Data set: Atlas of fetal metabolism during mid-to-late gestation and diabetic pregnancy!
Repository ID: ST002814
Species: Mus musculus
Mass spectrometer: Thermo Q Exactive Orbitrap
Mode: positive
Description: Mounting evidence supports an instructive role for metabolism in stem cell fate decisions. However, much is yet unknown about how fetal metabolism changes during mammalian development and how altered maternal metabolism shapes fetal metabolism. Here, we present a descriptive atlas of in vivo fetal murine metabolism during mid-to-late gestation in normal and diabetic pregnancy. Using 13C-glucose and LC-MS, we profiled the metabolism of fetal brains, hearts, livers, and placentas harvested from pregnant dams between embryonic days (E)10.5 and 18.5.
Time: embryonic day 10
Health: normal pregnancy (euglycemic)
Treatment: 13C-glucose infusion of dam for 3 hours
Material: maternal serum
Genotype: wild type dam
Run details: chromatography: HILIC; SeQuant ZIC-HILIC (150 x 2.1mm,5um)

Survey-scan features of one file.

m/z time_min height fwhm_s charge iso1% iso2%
190.0817 4.95 2.0e4 34 - - -
118.0773 5.00 3.0e5 19 - - -
104.0529 5.00 2.2e5 28 - - -
118.0928 5.00 2.0e5 25 - - -
205.0844 5.00 9.1e4 31 - - -
192.0964 5.00 6.2e4 28 - - -
269.0867 5.00 6.1e4 31 - - -
172.0597 5.00 6.1e4 31 - - -
227.0418 5.00 5.8e4 22 - - -
151.0551 5.00 5.5e4 31 - - -
388.1882 5.00 5.4e4 28 - - -
283.1478 5.00 3.5e4 37 - - -
174.1231 5.00 2.7e4 12 - - -
187.1072 5.00 2.6e4 25 - - -
431.1670 5.05 1.9e5 12 - - -
118.0981 5.05 1.9e5 25 - - -
150.1065 5.05 1.5e5 22 - - -
150.0788 5.05 1.2e5 21 - - -
132.1195 5.05 1.2e5 37 - - -
249.0598 5.05 9.3e4 18 - - -
354.1463 5.05 8.8e4 18 - - -
292.1489 5.05 7.9e4 31 1 26 -
188.0411 5.05 5.7e4 31 - - -
131.0528 5.05 3.1e4 15 - - -
308.1395 5.05 2.9e4 12 - - -
174.1482 5.05 2.8e4 31 - - -
188.0522 5.05 2.6e4 15 - - -
111.0551 5.05 2.0e4 12 - - -
393.1751 5.10 2.0e5 21 1 39 20
118.0653 5.10 1.7e5 27 - - -
150.0096 5.10 1.5e5 24 - - -
132.0806 5.10 1.4e5 37 - - -
375.2008 5.10 8.6e4 18 - - -
308.1589 5.10 7.4e4 18 - - -
188.0008 5.10 6.6e4 24 - - -
176.1275 5.10 6.3e4 65 - - -
188.1391 5.10 6.1e4 27 - - -
205.1045 5.10 5.9e4 15 - - -
205.1092 5.10 5.3e4 18 - - -
143.0721 5.10 5.0e4 24 - - -
102.0550 5.10 3.8e4 43 - - -
134.1268 5.10 3.6e4 15 - - -
251.1953 5.10 3.6e4 18 - - -
106.0862 5.10 2.8e4 91 - - -
203.1383 5.10 2.1e4 12 - - -
228.2312 5.10 1.9e4 15 - - -
118.0732 5.15 3.9e5 15 - - -
144.0802 5.15 3.1e5 27 1 11 -
280.1378 5.15 2.7e5 43 1 30 19
159.0910 5.15 2.2e5 27 - - -
119.0159 5.15 1.5e5 21 - - -
136.0421 5.15 1.4e5 21 - - -
286.1578 5.15 1.3e5 40 - - -
206.0938 5.15 1.2e5 21 - - -
118.1184 5.15 1.1e5 24 - - -
134.1014 5.15 1.1e5 18 - - -
150.0391 5.15 1.1e5 12 - - -
134.1352 5.15 9.7e4 33 - - -
443.2268 5.15 7.4e4 18 - - -
155.0444 5.15 5.7e4 34 - - -
130.0642 5.15 5.6e4 27 - - -
820.2620 5.15 5.5e4 18 1 49 -
473.1755 5.15 4.8e4 18 - - -
142.0646 5.15 4.0e4 18 - - -
263.1589 5.15 3.6e4 15 - - -
160.0751 5.15 3.4e4 21 - - -
117.0563 5.15 2.8e4 15 - - -
152.1275 5.15 2.5e4 104 - - -
170.0594 5.20 1.3e5 27 - - -
676.2062 5.20 1.2e5 37 1 47 -
205.1728 5.20 1.2e5 33 - - -
367.1487 5.20 1.1e5 25 - - -
218.1125 5.20 9.9e4 25 1 24 -
427.1223 5.20 5.9e4 12 - - -
212.0816 5.20 5.5e4 68 - - -
373.1687 5.20 5.0e4 25 - - -
177.0687 5.20 4.9e4 28 - - -
98.0965 5.20 4.6e4 27 - - -
205.0809 5.20 4.0e4 18 - - -
587.0901 5.20 3.7e4 12 - - -
207.1232 5.20 3.0e4 104 - - -
147.0759 5.25 3.8e5 25 1 7 -
132.0652 5.25 3.4e5 25 - - -
116.1069 5.25 2.4e5 28 - - -
483.1173 5.25 1.9e5 18 1 18 -
134.0759 5.25 1.4e5 21 - - -
134.1332 5.25 1.3e5 21 - - -
509.1140 5.25 1.2e5 18 - - -
315.0784 5.25 1.1e5 9 - - -
129.0656 5.25 9.1e4 28 - - -
134.1224 5.25 8.7e4 25 - - -
162.1118 5.25 7.7e4 36 - - -
134.1119 5.25 6.7e4 25 - - -
310.1481 5.25 6.5e4 25 - - -
410.1216 5.25 6.0e4 18 - - -
188.0031 5.25 5.8e4 21 - - -
134.1214 5.25 5.8e4 21 - - -
428.0789 5.25 5.2e4 15 - - -
212.1027 5.25 4.9e4 18 - - -
368.1516 5.25 4.6e4 28 - - -
135.1141 5.25 4.6e4 25 - - -
205.0560 5.25 4.0e4 21 - - -
405.2247 5.25 3.3e4 12 - - -
134.0963 5.25 3.1e4 21 - - -
178.1067 5.25 2.6e4 21 - - -
753.1641 5.25 2.5e4 12 - - -
187.1799 5.25 2.4e4 12 - - -
166.0969 5.25 2.3e4 52 - - -
114.0549 5.31 3.4e5 22 - - -
137.0803 5.31 1.4e5 21 - - -
134.0997 5.31 1.3e5 15 - - -
616.2267 5.31 6.3e4 15 - - -
382.0909 5.31 6.2e4 27 - - -
571.0570 5.31 4.9e4 21 - - -
691.1469 5.31 4.4e4 12 - - -
184.0711 5.31 3.7e4 24 - - -
301.1492 5.31 3.7e4 18 - - -
205.1311 5.31 3.6e4 15 - - -
436.1169 5.31 3.5e4 24 - - -
329.0035 5.31 3.3e4 123 - - -
839.2012 5.31 3.1e4 34 - - -
504.3217 5.31 2.8e4 18 - - -
654.3282 5.31 2.5e4 53 - - -
316.1599 5.31 2.4e4 37 - - -
261.0834 5.36 3.6e5 21 1 11 -
613.1703 5.36 2.8e5 18 1 26 -
261.1433 5.36 2.8e5 27 1 18 -
157.0602 5.36 2.5e5 21 - - -
201.0201 5.36 2.5e5 21 - - -
159.0758 5.36 2.4e5 24 - - -
201.0612 5.36 1.5e5 18 - - -
212.1761 5.36 1.4e5 18 - - -
295.1276 5.36 1.3e5 27 1 32 -
359.1196 5.36 1.2e5 15 - - -
336.0861 5.36 1.2e5 15 - - -
134.1578 5.36 1.0e5 31 - - -
443.0516 5.36 1.0e5 18 - - -
82.9889 5.36 9.9e4 12 - - -
212.1044 5.36 9.3e4 31 - - -
605.1846 5.36 8.8e4 15 - - -
400.2424 5.36 8.1e4 129 - - -
146.0264 5.36 7.9e4 110 - - -
347.1197 5.36 7.5e4 9 - - -
612.1743 5.36 6.7e4 18 - - -
532.1896 5.36 6.5e4 12 - - -
469.0478 5.36 6.3e4 12 - - -
461.1873 5.36 5.2e4 21 - - -
540.1754 5.36 5.2e4 15 - - -
827.2101 5.36 5.0e4 15 - - -
134.0783 5.36 4.7e4 30 - - -
320.1089 5.36 4.5e4 18 - - -
200.1217 5.36 4.4e4 27 - - -
512.1633 5.36 4.4e4 18 - - -
201.0712 5.36 3.6e4 21 - - -
205.1379 5.36 3.5e4 33 - - -
131.0813 5.36 3.2e4 25 - - -
342.1469 5.36 3.1e4 18 - - -
199.0628 5.36 2.6e4 27 - - -
623.1216 5.41 3.9e5 25 1 16 -
409.0810 5.41 3.8e5 18 1 11 -
371.1559 5.41 3.3e5 28 1 13 -
279.0283 5.41 3.2e5 25 - - -
239.0070 5.41 3.1e5 31 - - -
431.0628 5.41 3.0e5 25 1 13 -
631.1074 5.41 2.5e5 25 1 17 -
232.0935 5.41 2.1e5 18 - - -
147.1122 5.41 2.1e5 37 - - -
119.0701 5.41 2.0e5 21 - - -
439.0509 5.41 1.7e5 25 - - -
212.0837 5.41 1.5e5 44 - - -
212.1262 5.41 1.5e5 25 - - -
212.0856 5.41 1.2e5 47 - - -
412.1380 5.41 1.2e5 25 - - -
501.0542 5.41 1.2e5 31 - - -
408.0853 5.41 1.1e5 21 - - -
204.0859 5.41 1.0e5 37 - - -
165.0305 5.41 1.0e5 21 - - -
101.0598 5.41 9.9e4 21 - - -
322.0509 5.41 8.6e4 25 - - -
483.0438 5.41 8.4e4 18 - - -
276.1946 5.41 7.9e4 129 - - -
430.0665 5.41 7.5e4 25 - - -
246.1089 5.41 7.5e4 15 - - -
213.1223 5.41 6.9e4 71 - - -
244.0742 5.41 6.6e4 25 - - -
487.0580 5.41 6.2e4 18 - - -
609.1257 5.41 5.4e4 12 - - -
447.0363 5.41 5.4e4 25 - - -
183.0412 5.41 5.1e4 18 - - -
512.1443 5.41 5.0e4 21 - - -
287.0142 5.41 4.4e4 18 - - -
194.0477 5.41 4.4e4 25 - - -
276.0833 5.41 4.2e4 12 - - -
439.1813 5.41 3.5e4 12 - - -
71.0491 5.41 3.0e4 12 - - -
380.1298 5.41 2.6e4 18 - - -
199.1687 5.41 2.5e4 56 - - -
807.5674 5.41 2.5e4 24 - - -
168.0649 5.41 2.5e4 59 - - -
143.1061 5.41 2.4e4 56 - - -
252.1432 5.41 2.3e4 50 - - -
512.0968 5.41 2.3e4 40 - - -
446.0623 5.41 1.8e4 24 - - -
188.1273 5.46 1.7e5 25 - - -
263.1224 5.46 8.0e4 31 - - -
509.0401 5.46 7.3e4 34 - - -
630.1107 5.46 6.5e4 25 - - -
642.1504 5.46 5.9e4 21 - - -
634.1641 5.46 5.7e4 31 - - -
170.1156 5.46 5.4e4 9 - - -
455.1781 5.46 4.5e4 28 - - -
639.0930 5.46 4.5e4 28 - - -
838.1992 5.46 4.1e4 43 - - -
201.0672 5.46 3.8e4 27 - - -
228.1949 5.46 3.2e4 40 - - -
304.1740 5.46 3.0e4 18 - - -
104.0986 5.46 2.8e4 41 - - -
191.1101 5.46 2.6e4 71 - - -
193.1330 5.46 2.3e4 60 - - -
227.0475 5.46 2.3e4 15 - - -
853.1322 5.46 2.3e4 12 - - -
526.1597 5.51 3.1e5 15 1 22 -
518.1739 5.51 3.0e5 18 1 16 -
645.1034 5.51 2.8e5 31 1 18 -
816.2180 5.51 2.0e5 28 1 54 15
200.9743 5.51 1.9e5 24 - - -
201.0850 5.51 1.7e5 25 - - -
212.0603 5.51 1.5e5 31 - - -
222.0963 5.51 1.4e5 40 1 15 -
182.1016 5.51 1.2e5 24 - - -
201.0630 5.51 1.2e5 18 - - -
525.1631 5.51 7.1e4 18 - - -
527.0506 5.51 6.7e4 37 - - -
185.1642 5.51 5.5e4 28 - - -
661.0765 5.51 5.3e4 31 - - -
170.1499 5.51 4.8e4 37 - - -
166.1068 5.51 4.7e4 34 - - -
219.1735 5.51 4.3e4 271 - - -
359.1829 5.51 3.8e4 21 - - -
432.2360 5.51 3.4e4 49 - - -
129.1019 5.51 3.1e4 24 - - -
217.1538 5.51 3.1e4 37 - - -
420.1229 5.51 2.4e4 15 - - -
652.0911 5.51 2.4e4 21 - - -
320.1688 5.51 2.3e4 15 - - -
171.1371 5.51 2.2e4 44 - - -
396.1068 5.56 3.5e5 21 1 11 -
282.1184 5.56 2.7e5 21 1 11 -
259.0525 5.56 1.4e5 28 1 16 -
529.2167 5.56 1.2e5 21 - - -
653.0895 5.56 9.4e4 31 - - -
171.0892 5.56 8.3e4 31 - - -
158.0442 5.56 7.1e4 24 - - -
604.1368 5.56 6.2e4 12 - - -
490.1829 5.56 4.5e4 12 - - -
212.0782 5.56 3.6e4 40 - - -
461.0326 5.56 3.5e4 37 - - -
146.9798 5.56 3.4e4 88 - - -
154.0437 5.56 3.2e4 173 - - -
160.9659 5.56 3.1e4 21 - - -
79.5317 5.56 3.1e4 12 - - -
587.0163 5.56 2.9e4 34 - - -
344.1260 5.56 2.7e4 12 - - -
845.1460 5.56 2.6e4 15 - - -
373.1351 5.56 2.3e4 22 - - -
74.0604 5.56 2.3e4 62 - - -
186.0756 5.56 2.3e4 24 - - -
145.0966 5.56 2.3e4 22 - - -
238.0736 5.56 2.1e4 18 - - -
264.0594 5.56 2.0e4 21 - - -
118.0719 5.61 3.5e5 25 - - -
124.0866 5.61 2.4e5 34 - - -
422.1029 5.61 1.9e5 18 1 16 -
356.2162 5.61 1.9e5 22 1 20 -
315.0784 5.61 1.4e5 12 - - -
445.0589 5.61 1.4e5 43 - - -
292.1490 5.61 1.2e5 18 - - -
118.0947 5.61 1.2e5 15 - - -
130.1587 5.61 8.1e4 31 - - -
212.1786 5.61 6.8e4 25 - - -
282.1531 5.61 6.1e4 15 - - -
278.1223 5.61 6.0e4 24 - - -
421.1063 5.61 4.7e4 18 - - -
170.0840 5.61 4.2e4 22 - - -
450.0939 5.61 3.5e4 43 - - -
399.3563 5.61 3.2e4 15 - - -
538.1592 5.61 3.0e4 12 - - -
244.1103 5.61 2.7e4 15 - - -
241.0419 5.61 2.4e4 15 - - -
212.1289 5.66 1.5e5 41 - - -
249.1070 5.66 1.4e5 22 - - -
272.0880 5.66 1.4e5 16 - - -
212.0128 5.66 1.4e5 31 - - -
482.1528 5.66 7.7e4 25 - - -
500.0800 5.66 6.2e4 19 - - -
170.0331 5.66 5.9e4 28 - - -
212.1160 5.66 5.6e4 18 - - -
245.0758 5.66 4.5e4 25 - - -
212.1376 5.66 4.5e4 31 - - -
656.1452 5.66 4.4e4 40 - - -
667.0847 5.66 4.1e4 37 - - -
127.0499 5.66 3.9e4 19 - - -
339.1749 5.66 3.8e4 22 - - -
201.1245 5.66 3.5e4 12 - - -
500.2943 5.66 2.9e4 22 - - -
188.1023 5.66 2.6e4 44 - - -
605.0274 5.66 2.4e4 28 - - -
235.1277 5.66 2.3e4 13 - - -
147.0469 5.66 2.3e4 12 - - -
188.0909 5.66 2.3e4 16 - - -
177.0861 5.66 2.1e4 12 - - -
198.1231 5.66 2.0e4 16 - - -
206.0659 5.66 1.7e4 19 - - -
118.1002 5.71 2.8e5 25 1 7 -
616.1739 5.71 2.6e5 91 1 43 11
341.1724 5.71 1.6e5 19 - - -
194.1016 5.71 1.4e5 46 - - -
733.2521 5.71 1.4e5 25 1 52 -
118.0825 5.71 1.3e5 16 - - -
155.0097 5.71 1.2e5 25 - - -
327.0064 5.71 8.6e4 59 - - -
164.0733 5.71 6.8e4 22 - - -
172.0361 5.71 6.6e4 22 - - -
187.1070 5.71 6.2e4 19 - - -
301.0099 5.71 5.6e4 46 - - -
404.9833 5.71 4.6e4 19 - - -
923.3513 5.71 4.5e4 25 3 105 -
84.0811 5.71 4.3e4 25 - - -
130.1021 5.71 4.2e4 19 - - -
352.1694 5.71 3.8e4 13 - - -
100.0394 5.71 3.5e4 22 - - -
116.1433 5.71 3.3e4 22 - - -
538.0932 5.71 2.9e4 43 - - -
130.1241 5.71 2.7e4 22 - - -
368.2161 5.71 2.1e4 13 - - -
467.0407 5.71 2.1e4 13 - - -
235.0915 5.71 1.8e4 13 - - -
166.0717 5.77 2.4e5 19 - - -
240.1079 5.77 1.9e5 19 - - -
116.0365 5.77 1.4e5 13 - - -
162.0214 5.77 8.6e4 73 - - -
245.0150 5.77 8.4e4 32 - - -
118.0501 5.77 8.0e4 40 - - -
270.0724 5.77 4.8e4 16 - - -
180.0317 5.77 3.7e4 76 - - -
216.1221 5.77 3.2e4 41 - - -
831.1154 5.77 3.0e4 26 - - -
70.0656 5.82 2.0e5 10 - - -
267.0574 5.82 7.7e4 22 - - -
923.2374 5.82 4.3e4 25 3 163 -
170.0690 5.82 3.8e4 22 - - -
245.1484 5.82 3.2e4 22 - - -
176.9916 5.82 2.3e4 16 - - -
276.1251 5.82 1.9e4 19 - - -
224.1118 5.87 1.8e5 45 1 25 16
116.0622 5.87 1.4e5 16 - - -
116.0797 5.87 1.3e5 20 - - -
173.0914 5.87 1.3e5 35 - - -
250.1385 5.87 7.8e4 26 - - -
227.0781 5.87 4.6e4 16 - - -
923.7949 5.87 3.3e4 19 - - -
381.1782 5.87 3.1e4 19 - - -
227.1218 5.87 2.5e4 16 - - -
116.0670 5.93 3.8e5 23 1 6 -
160.0962 5.93 2.8e5 29 1 10 -
116.0649 5.93 1.9e5 22 1 11 -
162.1116 5.93 1.8e5 9 - - -
116.0877 5.93 1.7e5 16 - - -
211.1044 5.93 1.0e5 19 - - -
230.1322 5.93 7.4e4 26 - - -
227.1378 5.93 6.5e4 23 - - -
117.0395 5.93 5.6e4 26 - - -
246.0937 5.93 2.7e4 16 - - -
174.1482 5.93 2.6e4 26 - - -
190.0491 5.93 2.1e4 32 - - -
304.2469 5.93 1.9e4 23 - - -
970.6964 5.98 2.5e5 38 1 23 -
731.2361 5.98 1.2e5 19 1 51 -
120.0838 5.98 8.3e4 19 - - -
969.0287 5.98 7.4e4 19 1 95 -
354.2005 5.98 7.2e4 26 1 24 -
337.1587 5.98 5.1e4 26 - - -
160.0338 5.98 4.8e4 19 - - -
309.1463 5.98 4.4e4 19 - - -
871.9247 5.98 3.4e4 16 - - -
245.1234 5.98 3.1e4 20 - - -
90.0915 5.98 2.7e4 58 - - -
228.2313 5.98 2.0e4 35 - - -
970.3631 6.03 3.1e5 32 - - -
117.0675 6.03 2.5e5 16 - - -
970.2521 6.03 2.3e5 32 3 113 -
116.0769 6.03 1.5e5 22 - - -
138.0520 6.03 1.4e5 22 - - -
116.0811 6.03 1.1e5 23 - - -
971.0310 6.03 9.4e4 32 1 64 -
219.1329 6.03 7.3e4 25 - - -
382.1241 6.03 7.2e4 16 - - -
133.0432 6.03 6.6e4 22 - - -
116.0636 6.03 6.3e4 20 - - -
134.0573 6.03 4.9e4 29 - - -
